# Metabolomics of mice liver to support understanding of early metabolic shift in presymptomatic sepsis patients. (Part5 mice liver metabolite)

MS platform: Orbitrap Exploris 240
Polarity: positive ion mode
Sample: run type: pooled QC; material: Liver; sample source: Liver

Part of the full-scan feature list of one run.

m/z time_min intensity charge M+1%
709.840 7.24 1.6e6 - -
709.983 7.24 1.5e6 - -
710.126 7.24 1.5e6 - -
183.078 7.25 2.7e6 - -
827.811 7.25 1.6e6 3 144
830.314 7.26 1.5e6 3 88
161.096 7.27 3.1e6 - -
231.207 7.29 1.9e6 - -
225.043 7.29 1.7e6 - -
211.094 7.29 1.6e6 - -
367.238 7.31 2.2e6 - -
163.133 7.32 1.3e7 - -
107.070 7.32 5.2e6 - -
89.060 7.32 4.0e6 - -
172.133 7.32 1.8e6 - -
227.125 7.33 1.9e6 - -
783.634 7.37 2.6e6 - -
783.432 7.37 2.4e6 - -
783.498 7.37 1.8e6 - -
839.390 7.37 1.6e6 - -
171.149 7.39 2.3e7 1 10
322.210 7.39 3.8e6 - -
300.228 7.39 3.1e6 - -
255.207 7.39 2.0e6 - -
200.164 7.40 5.2e6 - -
254.173 7.40 2.3e6 - -
774.800 7.41 2.1e6 - -
774.672 7.41 2.1e6 - -
885.338 7.41 1.9e6 - -
885.194 7.41 1.8e6 - -
774.547 7.41 1.7e6 - -
243.088 7.41 1.6e6 - -
804.814 7.42 1.5e6 - -
746.777 7.46 1.5e6 - -
723.413 7.47 3.4e6 - -
857.263 7.47 2.5e6 - -
771.538 7.47 1.8e6 - -
798.105 7.47 1.7e6 - -
202.078 7.49 2.7e6 - -
771.640 7.49 2.4e6 - -
